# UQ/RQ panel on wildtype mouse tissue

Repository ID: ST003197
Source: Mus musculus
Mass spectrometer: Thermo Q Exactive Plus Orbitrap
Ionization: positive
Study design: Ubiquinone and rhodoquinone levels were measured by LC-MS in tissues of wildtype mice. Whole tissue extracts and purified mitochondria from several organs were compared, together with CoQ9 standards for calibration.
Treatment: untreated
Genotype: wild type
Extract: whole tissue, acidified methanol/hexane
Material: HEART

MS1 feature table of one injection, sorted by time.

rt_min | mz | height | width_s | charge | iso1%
4.79 | 970.746 | 1.2e4 | 4 | - | -
4.79 | 733.539 | 1.2e4 | 4 | - | -
4.79 | 708.637 | 1.2e4 | 6 | - | -
4.79 | 969.746 | 1.1e4 | 10 | - | -
4.80 | 924.765 | 1.7e4 | 7 | - | -
4.80 | 983.278 | 1.3e4 | 34 | - | -
4.80 | 808.709 | 1.3e4 | 4 | - | -
4.80 | 675.492 | 1.1e4 | 5 | - | -
4.81 | 666.637 | 2.7e4 | 6 | 1 | 44
4.81 | 806.724 | 2.2e4 | 4 | - | -
4.81 | 874.751 | 2.2e4 | 5 | - | -
4.81 | 668.621 | 1.9e4 | 9 | - | -
4.81 | 796.669 | 1.6e4 | 6 | - | -
4.81 | 902.713 | 1.2e4 | 10 | - | -
4.81 | 740.504 | 1.1e4 | 3 | - | -
4.82 | 651.549 | 2.1e4 | 4 | - | -
4.82 | 671.461 | 2.0e4 | 13 | - | -
4.83 | 619.531 | 1.9e4 | 5 | - | -
4.83 | 627.491 | 1.8e4 | 5 | - | -
4.83 | 695.445 | 1.4e4 | 4 | - | -
4.83 | 727.470 | 1.3e4 | 7 | - | -
4.84 | 842.681 | 2.5e4 | 9 | - | -
4.84 | 922.768 | 2.2e4 | 6 | - | -
4.84 | 827.677 | 1.6e4 | 7 | - | -
4.84 | 642.601 | 1.4e4 | 3 | - | -
4.84 | 872.725 | 1.2e4 | 3 | - | -
4.84 | 727.615 | 1.1e4 | 4 | - | -
4.84 | 859.680 | 1.1e4 | 3 | - | -
4.84 | 713.623 | 1.1e4 | 11 | 1 | 63
4.85 | 846.652 | 2.3e4 | 6 | - | -
4.85 | 795.620 | 2.0e4 | 6 | - | -
4.85 | 730.667 | 2.0e4 | 4 | 1 | 62
4.85 | 790.676 | 1.9e4 | 3 | - | -
4.85 | 640.626 | 1.7e4 | 2 | - | -
4.85 | 953.734 | 1.6e4 | 35 | - | -
4.86 | 810.550 | 1.9e4 | 6 | - | -
4.86 | 892.689 | 1.8e4 | 6 | - | -
4.86 | 775.570 | 1.7e4 | 15 | - | -
4.86 | 888.742 | 1.2e4 | 4 | - | -
4.86 | 946.735 | 1.2e4 | 4 | - | -
4.87 | 717.558 | 1.7e4 | 15 | - | -
4.87 | 753.512 | 1.5e4 | 12 | - | -
4.87 | 733.547 | 1.2e4 | 9 | - | -
4.88 | 621.445 | 2.8e4 | 5 | - | -
4.88 | 811.629 | 2.5e4 | 7 | - | -
4.88 | 762.695 | 2.2e4 | 9 | 1 | 52
4.88 | 804.705 | 1.9e4 | 4 | - | -
4.88 | 964.815 | 1.8e4 | 5 | - | -
4.88 | 784.675 | 1.6e4 | 4 | - | -
4.88 | 931.683 | 1.5e4 | 7 | - | -
4.88 | 757.455 | 1.3e4 | 5 | - | -
4.88 | 706.657 | 1.2e4 | 4 | - | -
4.88 | 789.632 | 1.2e4 | 9 | - | -
4.89 | 882.672 | 2.0e4 | 9 | - | -
4.89 | 863.607 | 1.5e4 | 5 | - | -
4.89 | 949.648 | 1.5e4 | 5 | 1 | 63
4.89 | 813.626 | 1.2e4 | 6 | - | -
4.90 | 835.574 | 2.5e4 | 7 | - | -
4.90 | 633.548 | 1.2e4 | 4 | - | -
4.91 | 665.571 | 1.7e4 | 4 | - | -
4.92 | 920.749 | 2.7e4 | 4 | - | -
4.92 | 862.759 | 1.1e4 | 5 | - | -
4.92 | 961.742 | 1.1e4 | 6 | - | -
4.93 | 925.740 | 2.0e4 | 4 | - | -
4.93 | 915.725 | 1.6e4 | 7 | - | -
4.93 | 699.507 | 1.6e4 | 9 | - | -
4.93 | 687.631 | 1.3e4 | 4 | 1 | 58
4.93 | 946.744 | 1.2e4 | 4 | - | -
4.94 | 766.527 | 2.5e4 | 211 | - | -
4.94 | 718.663 | 2.5e4 | 6 | 1 | 52
4.94 | 959.734 | 1.1e4 | 14 | - | -
4.95 | 649.448 | 2.2e4 | 4 | - | -
4.95 | 702.521 | 1.7e4 | 11 | - | -
4.95 | 926.706 | 1.6e4 | 12 | - | -
4.95 | 969.769 | 1.4e4 | 4 | - | -
4.95 | 701.509 | 1.3e4 | 4 | - | -
4.96 | 881.616 | 2.3e4 | 4 | - | -
4.96 | 649.436 | 2.2e4 | 12 | - | -
4.96 | 631.548 | 2.2e4 | 8 | - | -
4.96 | 868.713 | 2.1e4 | 9 | - | -
4.96 | 929.744 | 1.4e4 | 3 | - | -
4.96 | 757.582 | 1.4e4 | 4 | - | -
4.96 | 802.596 | 1.3e4 | 17 | - | -
4.96 | 801.594 | 1.3e4 | 6 | - | -
4.96 | 720.679 | 1.2e4 | 25 | - | -
4.96 | 890.790 | 1.2e4 | 18 | - | -
4.96 | 680.588 | 1.1e4 | 4 | - | -
4.96 | 659.512 | 1.1e4 | 44 | - | -
4.97 | 621.432 | 2.8e4 | 20 | - | -
4.97 | 723.505 | 2.0e4 | 28 | - | -
4.97 | 878.753 | 2.0e4 | 4 | 1 | 63
4.97 | 936.708 | 1.9e4 | 8 | - | -
4.97 | 818.457 | 1.9e4 | 12 | - | -
4.97 | 686.542 | 1.8e4 | 129 | - | -
4.97 | 889.663 | 1.6e4 | 10 | - | -
4.97 | 670.420 | 1.5e4 | 4 | - | -
4.97 | 661.488 | 1.4e4 | 6 | - | -
4.97 | 862.765 | 1.4e4 | 6 | - | -
4.97 | 633.634 | 1.3e4 | 15 | - | -
4.97 | 776.700 | 1.3e4 | 7 | - | -
4.97 | 956.751 | 1.3e4 | 12 | - | -
4.97 | 837.587 | 1.2e4 | 14 | - | -
4.97 | 855.676 | 1.2e4 | 3 | - | -
4.97 | 616.179 | 1.2e4 | 5 | - | -
4.97 | 666.643 | 1.2e4 | 6 | - | -
4.97 | 758.573 | 1.1e4 | 42 | - | -
4.97 | 754.629 | 1.1e4 | 3 | - | -
4.97 | 944.740 | 1.1e4 | 5 | - | -
4.97 | 972.753 | 1.1e4 | 9 | - | -
4.98 | 871.729 | 2.2e4 | 9 | 1 | 68
4.98 | 941.733 | 2.2e4 | 6 | - | -
4.98 | 843.680 | 2.0e4 | 18 | - | -
4.98 | 664.659 | 1.8e4 | 7 | - | -
4.98 | 902.700 | 1.7e4 | 18 | - | -
4.98 | 930.743 | 1.7e4 | 6 | - | -
4.98 | 687.401 | 1.7e4 | 7 | - | -
4.98 | 825.672 | 1.6e4 | 8 | - | -
4.98 | 609.978 | 1.5e4 | 2 | - | -
4.98 | 731.570 | 1.3e4 | 7 | - | -
4.98 | 812.662 | 1.1e4 | 5 | - | -
4.99 | 619.426 | 2.0e4 | 14 | - | -
4.99 | 786.600 | 1.4e4 | 10 | - | -
4.99 | 946.723 | 1.4e4 | 4 | - | -
4.99 | 820.725 | 1.3e4 | 20 | - | -
4.99 | 856.679 | 1.3e4 | 8 | - | -
4.99 | 799.583 | 1.1e4 | 5 | - | -
5.00 | 787.587 | 2.6e4 | 7 | - | -
5.00 | 990.751 | 2.2e4 | 4 | - | -
5.00 | 664.667 | 2.2e4 | 9 | 1 | 46
5.00 | 723.511 | 1.8e4 | 8 | - | -
5.00 | 834.747 | 1.4e4 | 19 | - | -
5.00 | 746.572 | 1.4e4 | 9 | - | -
5.00 | 656.518 | 1.1e4 | 11 | - | -
5.01 | 772.621 | 2.6e4 | 7 | - | -
5.01 | 886.716 | 2.3e4 | 6 | - | -
5.01 | 792.684 | 2.3e4 | 2 | - | -
5.01 | 761.581 | 1.8e4 | 12 | - | -
5.01 | 810.570 | 1.7e4 | 6 | - | -
5.01 | 699.496 | 1.4e4 | 4 | - | -
5.01 | 647.563 | 1.1e4 | 4 | - | -
5.01 | 848.761 | 1.1e4 | 12 | - | -
5.01 | 734.692 | 1.1e4 | 13 | - | -
5.02 | 766.655 | 2.8e4 | 4 | 1 | 57
5.02 | 740.646 | 2.3e4 | 5 | 1 | 50
5.02 | 745.591 | 2.3e4 | 6 | - | -
5.02 | 854.708 | 1.7e4 | 5 | - | -
5.02 | 812.640 | 1.4e4 | 5 | - | -
5.02 | 904.761 | 1.3e4 | 10 | - | -
5.03 | 933.687 | 2.7e4 | 49 | - | -
5.03 | 920.717 | 2.5e4 | 20 | - | -
5.03 | 936.727 | 2.4e4 | 3 | - | -
5.03 | 787.578 | 2.4e4 | 7 | - | -
5.03 | 941.746 | 2.0e4 | 6 | - | -
5.03 | 892.687 | 1.9e4 | 4 | - | -
5.03 | 788.626 | 1.8e4 | 6 | 1 | 46
5.03 | 633.644 | 1.6e4 | 5 | - | -
5.03 | 702.413 | 1.5e4 | 32 | - | -
5.03 | 880.617 | 1.3e4 | 6 | - | -
5.03 | 646.758 | 1.2e4 | 26 | - | -
5.04 | 679.467 | 2.5e4 | 4 | - | -
5.04 | 858.671 | 2.5e4 | 29 | - | -
5.04 | 886.701 | 2.4e4 | 6 | - | -
5.04 | 927.722 | 2.3e4 | 30 | - | -
5.04 | 879.589 | 2.2e4 | 21 | - | -
5.04 | 731.424 | 2.1e4 | 41 | - | -
5.04 | 818.456 | 2.0e4 | 9 | - | -
5.04 | 949.645 | 1.9e4 | 4 | - | -
5.04 | 899.721 | 1.8e4 | 11 | - | -
5.04 | 693.455 | 1.6e4 | 18 | - | -
5.04 | 944.726 | 1.5e4 | 11 | - | -
5.04 | 670.613 | 1.5e4 | 6 | 1 | 67
5.04 | 626.591 | 1.2e4 | 17 | - | -
5.04 | 662.736 | 1.2e4 | 25 | - | -
5.04 | 714.444 | 1.2e4 | 8 | - | -
5.04 | 765.518 | 1.1e4 | 5 | - | -
5.05 | 795.637 | 2.2e4 | 7 | - | -
5.05 | 951.688 | 1.6e4 | 7 | - | -
5.05 | 853.576 | 1.5e4 | 5 | - | -
5.05 | 923.622 | 1.4e4 | 12 | - | -
5.05 | 732.677 | 1.2e4 | 5 | - | -
5.05 | 840.670 | 1.2e4 | 5 | - | -
5.05 | 884.194 | 1.2e4 | 5 | - | -
5.06 | 981.281 | 2.8e4 | 34 | 1 | 89
5.06 | 980.279 | 2.4e4 | 39 | - | -
5.06 | 819.603 | 2.1e4 | 10 | - | -
5.06 | 867.131 | 1.9e4 | 3 | - | -
5.06 | 887.725 | 1.8e4 | 14 | - | -
5.06 | 645.496 | 1.5e4 | 26 | - | -
5.06 | 846.618 | 1.3e4 | 20 | - | -
5.06 | 741.528 | 1.2e4 | 6 | - | -
5.06 | 878.749 | 1.1e4 | 4 | - | -
5.07 | 814.665 | 1.9e4 | 6 | - | -
5.07 | 901.695 | 1.5e4 | 6 | - | -
5.09 | 889.695 | 2.4e4 | 4 | - | -
5.09 | 868.707 | 2.2e4 | 7 | - | -
5.09 | 644.600 | 1.9e4 | 7 | 1 | 47
5.09 | 730.560 | 1.8e4 | 20 | - | -
5.09 | 725.541 | 1.6e4 | 4 | - | -
5.09 | 793.563 | 1.4e4 | 14 | - | -
5.09 | 742.528 | 1.3e4 | 6 | - | -
5.10 | 679.478 | 2.5e4 | 15 | - | -
5.10 | 931.678 | 1.8e4 | 11 | - | -
5.10 | 699.385 | 1.6e4 | 9 | - | -
5.10 | 707.470 | 1.6e4 | 6 | - | -
5.10 | 635.453 | 1.6e4 | 14 | - | -
5.10 | 900.691 | 1.2e4 | 6 | - | -
5.10 | 770.626 | 1.2e4 | 3 | - | -
5.10 | 715.513 | 1.1e4 | 2 | - | -
5.11 | 633.635 | 1.6e4 | 8 | - | -
5.11 | 801.598 | 1.6e4 | 20 | - | -
5.11 | 949.663 | 1.3e4 | 4 | - | -
5.11 | 729.540 | 1.1e4 | 13 | - | -
5.12 | 668.641 | 1.7e4 | 8 | - | -
5.12 | 661.500 | 1.4e4 | 10 | 1 | 66
5.12 | 767.528 | 1.4e4 | 20 | - | -
5.12 | 792.552 | 1.4e4 | 5 | - | -
5.12 | 913.222 | 1.2e4 | 5 | - | -
5.13 | 915.706 | 2.5e4 | 25 | - | -
5.13 | 914.772 | 2.0e4 | 5 | - | -
5.13 | 668.654 | 1.9e4 | 4 | - | -
5.13 | 688.645 | 1.6e4 | 6 | 1 | 59
5.13 | 744.578 | 1.5e4 | 38 | - | -
5.15 | 967.783 | 2.6e4 | 6 | - | -
5.15 | 987.675 | 2.2e4 | 5 | - | -
5.15 | 881.633 | 1.5e4 | 4 | - | -
5.15 | 861.491 | 1.3e4 | 30 | - | -
5.15 | 727.579 | 1.1e4 | 2 | - | -
5.16 | 886.725 | 2.5e4 | 6 | - | -
5.16 | 791.541 | 2.0e4 | 7 | - | -
5.16 | 905.632 | 1.9e4 | 15 | - | -
5.16 | 703.531 | 1.5e4 | 4 | - | -
5.16 | 972.727 | 1.3e4 | 6 | - | -
5.16 | 687.552 | 1.1e4 | 6 | - | -
5.17 | 746.694 | 1.2e4 | 19 | 1 | 57
5.18 | 865.669 | 1.8e4 | 4 | - | -
5.18 | 975.749 | 1.5e4 | 6 | - | -
5.18 | 648.493 | 1.4e4 | 3 | - | -
5.18 | 880.769 | 1.3e4 | 2 | - | -
5.18 | 757.457 | 1.3e4 | 4 | - | -
5.19 | 939.743 | 2.7e4 | 4 | - | -
5.19 | 650.653 | 1.8e4 | 7 | - | -
5.19 | 796.537 | 1.6e4 | 6 | - | -
5.19 | 866.698 | 1.4e4 | 4 | - | -
5.19 | 975.737 | 1.4e4 | 9 | - | -
5.19 | 818.475 | 1.4e4 | 5 | - | -
5.19 | 953.711 | 1.4e4 | 6 | - | -
5.19 | 674.499 | 1.1e4 | 8 | - | -
5.20 | 891.685 | 2.8e4 | 27 | - | -
5.20 | 902.702 | 1.7e4 | 4 | - | -
5.20 | 710.509 | 1.6e4 | 6 | - | -
5.20 | 930.741 | 1.4e4 | 27 | - | -
5.21 | 923.632 | 1.4e4 | 4 | - | -
5.21 | 899.724 | 1.3e4 | 6 | - | -
5.21 | 601.475 | 1.1e4 | 10 | - | -
5.23 | 732.557 | 1.6e4 | 10 | - | -
5.24 | 928.725 | 2.1e4 | 14 | - | -
5.24 | 632.651 | 2.1e4 | 3 | - | -
5.24 | 642.511 | 1.8e4 | 25 | 1 | 49
5.24 | 786.597 | 1.1e4 | 7 | - | -
5.25 | 938.758 | 2.7e4 | 4 | - | -
5.25 | 906.801 | 2.3e4 | 8 | - | -
5.25 | 947.713 | 2.2e4 | 10 | - | -
5.25 | 898.757 | 2.2e4 | 38 | - | -
5.25 | 644.617 | 2.2e4 | 7 | 1 | 54
5.25 | 916.751 | 2.2e4 | 6 | - | -
5.25 | 949.677 | 1.6e4 | 6 | - | -
5.25 | 872.747 | 1.5e4 | 6 | - | -
5.25 | 799.639 | 1.4e4 | 4 | - | -
5.25 | 775.566 | 1.3e4 | 7 | - | -
5.25 | 853.730 | 1.1e4 | 6 | - | -
5.26 | 879.585 | 2.0e4 | 2 | - | -
5.26 | 924.774 | 1.8e4 | 6 | - | -
5.26 | 954.752 | 1.3e4 | 7 | - | -
5.26 | 682.492 | 1.1e4 | 14 | - | -
5.26 | 959.728 | 1.1e4 | 14 | - | -
5.27 | 951.686 | 1.8e4 | 9 | - | -
5.27 | 971.759 | 1.2e4 | 5 | - | -
5.27 | 830.645 | 1.2e4 | 8 | - | -
5.27 | 844.699 | 1.2e4 | 10 | - | -
5.27 | 678.686 | 1.2e4 | 16 | - | -
5.28 | 887.711 | 1.9e4 | 5 | - | -
5.28 | 810.558 | 1.7e4 | 6 | - | -
5.28 | 660.502 | 1.5e4 | 4 | - | -
5.28 | 611.618 | 1.4e4 | 6 | - | -
5.28 | 666.460 | 1.4e4 | 15 | - | -
5.28 | 655.602 | 1.3e4 | 6 | - | -
5.28 | 633.455 | 1.3e4 | 15 | - | -
5.28 | 888.764 | 1.1e4 | 6 | - | -
5.28 | 832.623 | 1.1e4 | 3 | - | -
5.29 | 788.501 | 1.2e4 | 3 | - | -
5.29 | 834.738 | 1.1e4 | 2 | - | -
5.30 | 687.400 | 1.8e4 | 14 | - | -
5.30 | 751.519 | 1.4e4 | 18 | - | -
5.30 | 673.517 | 1.2e4 | 4 | - | -
5.30 | 738.545 | 1.1e4 | 8 | - | -
5.31 | 666.697 | 2.7e4 | 12 | - | -
5.31 | 914.766 | 2.0e4 | 8 | - | -
5.31 | 792.552 | 1.6e4 | 7 | - | -
5.31 | 878.750 | 1.1e4 | 8 | - | -
5.32 | 864.777 | 2.4e4 | 5 | - | -
5.33 | 864.786 | 2.3e4 | 8 | - | -
5.33 | 680.664 | 1.5e4 | 8 | 1 | 66
5.33 | 690.196 | 1.4e4 | 4 | - | -
5.34 | 843.709 | 1.9e4 | 7 | - | -
5.34 | 916.792 | 1.8e4 | 12 | - | -
5.35 | 890.798 | 2.8e4 | 18 | - | -
5.35 | 716.553 | 1.9e4 | 110 | - | -
5.35 | 866.688 | 1.8e4 | 9 | - | -
5.35 | 633.637 | 1.3e4 | 6 | - | -
5.35 | 859.694 | 1.3e4 | 6 | - | -
5.35 | 904.749 | 1.1e4 | 4 | - | -
5.35 | 797.641 | 1.1e4 | 4 | - | -
5.36 | 679.481 | 2.2e4 | 49 | - | -
5.36 | 732.551 | 2.0e4 | 36 | - | -
5.36 | 661.493 | 1.6e4 | 14 | - | -
5.36 | 787.616 | 1.4e4 | 9 | - | -
5.36 | 816.613 | 1.2e4 | 2 | - | -
5.36 | 813.627 | 1.2e4 | 10 | - | -
5.36 | 833.594 | 1.2e4 | 7 | - | -
5.36 | 777.578 | 1.1e4 | 10 | - | -
5.37 | 892.699 | 2.6e4 | 10 | - | -
5.37 | 762.578 | 2.2e4 | 3 | - | -
5.37 | 791.550 | 1.9e4 | 11 | - | -
5.37 | 866.704 | 1.7e4 | 13 | - | -
5.37 | 723.500 | 1.6e4 | 6 | - | -
5.37 | 657.499 | 1.3e4 | 12 | - | -
5.37 | 667.687 | 1.2e4 | 14 | - | -
5.37 | 802.594 | 1.1e4 | 12 | - | -
5.38 | 841.692 | 2.5e4 | 9 | - | -
5.38 | 920.722 | 2.5e4 | 10 | - | -
5.38 | 614.487 | 2.1e4 | 42 | - | -
5.38 | 931.699 | 1.6e4 | 15 | - | -
5.39 | 871.724 | 2.7e4 | 25 | 1 | 43
5.39 | 753.507 | 1.7e4 | 47 | - | -
5.39 | 680.671 | 1.2e4 | 6 | - | -
5.39 | 889.782 | 1.1e4 | 6 | - | -
5.41 | 862.762 | 1.9e4 | 6 | - | -
5.41 | 836.740 | 1.4e4 | 10 | 1 | 70
5.41 | 787.605 | 1.3e4 | 10 | - | -
5.41 | 859.680 | 1.1e4 | 8 | - | -
5.42 | 914.784 | 2.4e4 | 7 | - | -
5.42 | 999.744 | 2.4e4 | 4 | - | -
5.42 | 862.754 | 2.3e4 | 7 | - | -
5.42 | 658.510 | 2.0e4 | 132 | - | -
5.42 | 699.406 | 1.6e4 | 11 | - | -
5.42 | 649.518 | 1.5e4 | 3 | - | -
5.42 | 757.466 | 1.4e4 | 17 | - | -
5.42 | 796.539 | 1.3e4 | 5 | - | -
5.42 | 696.511 | 1.1e4 | 5 | - | -
5.43 | 601.459 | 1.2e4 | 7 | - | -
5.43 | 608.633 | 1.2e4 | 4 | - | -
5.43 | 639.405 | 1.1e4 | 4 | - | -
5.44 | 824.596 | 2.8e4 | 4 | 1 | 62
5.44 | 865.685 | 2.1e4 | 9 | - | -
5.44 | 977.734 | 2.0e4 | 25 | - | -
5.44 | 881.644 | 1.6e4 | 10 | - | -
5.44 | 655.491 | 1.2e4 | 21 | - | -
5.44 | 733.544 | 1.1e4 | 22 | - | -
5.45 | 941.695 | 2.2e4 | 7 | - | -
5.45 | 924.767 | 2.0e4 | 8 | - | -
5.45 | 738.543 | 1.3e4 | 10 | - | -
5.45 | 743.427 | 1.3e4 | 5 | - | -
5.46 | 705.510 | 1.2e4 | 16 | - | -
5.46 | 656.508 | 1.2e4 | 9 | - | -
5.46 | 696.657 | 1.1e4 | 42 | - | -
5.46 | 816.652 | 1.1e4 | 5 | - | -
5.47 | 791.540 | 1.8e4 | 10 | - | -
5.48 | 928.742 | 2.6e4 | 6 | - | -
5.48 | 927.734 | 2.3e4 | 6 | - | -
5.48 | 952.730 | 1.6e4 | 5 | - | -
5.48 | 673.512 | 1.3e4 | 7 | - | -
5.49 | 929.731 | 2.0e4 | 7 | - | -
5.49 | 648.495 | 1.5e4 | 6 | - | -
5.50 | 693.455 | 1.9e4 | 15 | 1 | 28
5.50 | 635.455 | 1.9e4 | 4 | - | -
5.50 | 792.576 | 1.7e4 | 14 | - | -
5.50 | 748.548 | 1.7e4 | 66 | - | -
5.50 | 901.680 | 1.6e4 | 4 | - | -
5.50 | 710.507 | 1.3e4 | 28 | - | -
5.50 | 727.454 | 1.2e4 | 4 | - | -
5.51 | 701.401 | 2.4e4 | 24 | - | -
5.54 | 753.500 | 1.4e4 | 11 | - | -
5.56 | 825.581 | 2.3e4 | 4 | - | -
5.56 | 836.582 | 2.0e4 | 12 | - | -
5.56 | 794.612 | 1.5e4 | 15 | - | -
5.57 | 884.677 | 2.8e4 | 6 | - | -
5.57 | 841.695 | 2.7e4 | 9 | 1 | 85
5.57 | 823.584 | 2.6e4 | 4 | - | -
5.57 | 731.412 | 2.1e4 | 6 | - | -
5.57 | 864.626 | 1.9e4 | 7 | - | -
5.57 | 647.464 | 1.6e4 | 2 | - | -
5.57 | 873.698 | 1.5e4 | 3 | - | -
5.57 | 852.562 | 1.1e4 | 6 | - | -
5.58 | 889.658 | 2.3e4 | 8 | - | -
5.58 | 642.517 | 1.9e4 | 10 | - | -
5.58 | 614.489 | 1.7e4 | 51 | - | -
5.58 | 840.679 | 1.6e4 | 6 | - | -
5.58 | 723.502 | 1.5e4 | 4 | - | -
5.58 | 786.595 | 1.3e4 | 7 | - | -
5.58 | 612.505 | 1.2e4 | 16 | - | -
